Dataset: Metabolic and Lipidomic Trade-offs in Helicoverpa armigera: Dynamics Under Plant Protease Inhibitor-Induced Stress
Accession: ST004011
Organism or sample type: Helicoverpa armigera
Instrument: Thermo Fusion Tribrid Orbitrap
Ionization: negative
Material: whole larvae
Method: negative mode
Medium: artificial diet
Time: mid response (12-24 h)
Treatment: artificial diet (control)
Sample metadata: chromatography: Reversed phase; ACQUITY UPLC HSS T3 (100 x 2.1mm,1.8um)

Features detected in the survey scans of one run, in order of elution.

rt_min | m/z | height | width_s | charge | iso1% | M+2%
11.00 | 734.582 | 2.4e4 | 9 | - | - | -
11.00 | 720.219 | 1.7e4 | 14 | - | - | -
11.00 | 870.486 | 1.6e4 | 21 | 1 | 51 | -
11.00 | 585.359 | 1.4e4 | 12 | - | - | -
11.00 | 805.528 | 1.3e4 | 9 | - | - | -
11.00 | 585.353 | 1.1e4 | 11 | - | - | -
11.03 | 944.489 | 4.4e4 | 12 | 1 | 47 | 20
11.03 | 798.488 | 4.1e4 | 11 | 1 | 63 | 44
11.03 | 883.542 | 3.9e4 | 12 | 1 | 47 | -
11.03 | 737.544 | 3.1e4 | 16 | - | - | -
11.03 | 844.533 | 3.1e4 | 12 | 1 | 32 | -
11.03 | 840.578 | 1.9e4 | 14 | 1 | 35 | -
11.03 | 854.565 | 1.8e4 | 14 | - | - | -
11.03 | 567.502 | 1.3e4 | 16 | - | - | -
11.03 | 892.473 | 1.2e4 | 9 | - | - | -
11.03 | 832.513 | 1.1e4 | 7 | - | - | -
11.03 | 1012.476 | 9.3e3 | 14 | - | - | -
11.03 | 731.526 | 8.9e3 | 9 | - | - | -
11.03 | 265.149 | 8.1e3 | 48 | - | - | -
11.06 | 740.580 | 5.6e4 | 14 | 1 | 31 | -
11.06 | 857.565 | 4.8e4 | 14 | 1 | 52 | -
11.06 | 847.571 | 3.4e4 | 9 | 1 | 42 | -
11.06 | 740.602 | 2.0e4 | 12 | - | - | -
11.06 | 734.602 | 9.5e3 | 11 | - | - | -
11.09 | 750.545 | 2.0e4 | 11 | - | - | -
11.09 | 740.459 | 1.8e4 | 16 | - | - | -
11.09 | 603.466 | 9.5e3 | 12 | - | - | -
11.12 | 200.641 | 3.5e4 | 18 | - | - | -
11.12 | 873.557 | 3.2e4 | 25 | - | - | -
11.12 | 200.890 | 1.5e4 | 18 | - | - | -
11.12 | 600.524 | 1.3e4 | 13 | 1 | 42 | -
11.12 | 200.767 | 1.3e4 | 11 | - | - | -
11.12 | 963.630 | 1.1e4 | 14 | - | - | -
11.15 | 639.433 | 5.5e4 | 16 | 1 | 33 | -
11.15 | 397.370 | 3.8e4 | 21 | 1 | 36 | -
11.15 | 802.636 | 2.5e4 | 16 | - | - | -
11.18 | 203.855 | 3.0e4 | 16 | - | - | -
11.18 | 570.468 | 1.5e4 | 32 | - | - | -
11.18 | 203.977 | 1.4e4 | 14 | - | - | -
11.18 | 552.502 | 1.1e4 | 16 | - | - | -
11.21 | 610.508 | 7.3e4 | 18 | 1 | 40 | -
11.21 | 793.540 | 7.2e4 | 21 | - | - | -
11.21 | 829.625 | 4.9e4 | 20 | - | - | -
11.21 | 821.550 | 4.4e4 | 7 | - | - | -
11.21 | 835.709 | 2.1e4 | 9 | 1 | 56 | -
11.21 | 207.271 | 1.9e4 | 18 | - | - | -
11.21 | 200.644 | 1.6e4 | 21 | 2 | 27 | -
11.21 | 1181.706 | 1.5e4 | 50 | 1 | 78 | -
11.21 | 809.361 | 1.5e4 | 14 | - | - | -
11.21 | 758.582 | 1.1e4 | 16 | - | - | -
11.24 | 770.581 | 5.9e4 | 16 | 1 | 52 | -
11.24 | 207.145 | 5.0e4 | 18 | - | - | -
11.24 | 713.516 | 2.8e4 | 14 | - | - | -
11.24 | 673.484 | 2.7e4 | 25 | 1 | 46 | -
11.24 | 912.540 | 2.3e4 | 23 | 1 | 51 | -
11.24 | 829.505 | 2.1e4 | 18 | - | - | -
11.24 | 717.580 | 2.1e4 | 14 | 1 | 53 | -
11.24 | 795.858 | 1.7e4 | 16 | - | - | -
11.24 | 207.148 | 1.5e4 | 27 | - | - | -
11.24 | 799.566 | 1.1e4 | 16 | - | - | -
11.27 | 207.394 | 2.1e4 | 21 | - | - | -
11.27 | 828.496 | 2.0e4 | 12 | - | - | -
11.27 | 846.573 | 1.6e4 | 25 | - | - | -
11.27 | 710.514 | 1.6e4 | 14 | 1 | 47 | -
11.27 | 942.559 | 1.3e4 | 14 | 1 | 70 | -
11.27 | 935.654 | 1.2e4 | 9 | - | - | -
11.27 | 207.397 | 9.9e3 | 23 | - | - | -
11.27 | 828.707 | 9.9e3 | 11 | - | - | -
11.27 | 858.589 | 8.3e3 | 21 | - | - | -
11.30 | 715.542 | 4.2e4 | 16 | 1 | 35 | -
11.30 | 828.641 | 3.8e4 | 16 | 1 | 51 | -
11.30 | 860.522 | 3.1e4 | 25 | 1 | 49 | -
11.30 | 753.516 | 1.9e4 | 21 | 1 | 43 | -
11.30 | 771.531 | 1.7e4 | 20 | - | - | -
11.33 | 796.515 | 6.2e4 | 16 | 1 | 42 | 10
11.33 | 886.538 | 5.5e4 | 20 | 1 | 64 | 35
11.33 | 852.579 | 5.1e4 | 14 | 1 | 59 | -
11.33 | 931.554 | 3.5e4 | 25 | 1 | 62 | -
11.33 | 769.555 | 1.5e4 | 16 | - | - | -
11.33 | 606.511 | 1.3e4 | 25 | - | - | -
11.33 | 934.652 | 1.2e4 | 18 | - | - | -
11.33 | 958.538 | 1.1e4 | 23 | - | - | -
11.33 | 828.694 | 8.8e3 | 16 | - | - | -
11.36 | 1032.540 | 5.8e4 | 18 | 1 | 59 | 19
11.36 | 755.544 | 4.5e4 | 12 | 1 | 27 | -
11.36 | 845.568 | 3.2e4 | 23 | - | - | -
11.36 | 775.550 | 2.4e4 | 18 | - | - | -
11.36 | 954.525 | 2.0e4 | 14 | 1 | 54 | 38
11.36 | 828.667 | 1.6e4 | 16 | 1 | 42 | -
11.36 | 766.505 | 1.1e4 | 18 | - | - | -
11.36 | 856.577 | 9.9e3 | 18 | - | - | -
11.39 | 581.517 | 5.5e4 | 20 | - | - | -
11.39 | 675.547 | 4.4e4 | 12 | 1 | 42 | -
11.39 | 922.580 | 3.1e4 | 18 | 1 | 53 | -
11.39 | 1100.527 | 2.1e4 | 14 | 1 | 66 | -
11.39 | 764.546 | 1.3e4 | 16 | - | - | -
11.39 | 864.502 | 1.2e4 | 14 | 1 | 59 | -
11.39 | 280.237 | 9.0e3 | 12 | - | - | -
11.41 | 800.592 | 6.4e4 | 16 | 1 | 41 | -
11.41 | 699.499 | 4.9e4 | 21 | 1 | 41 | -
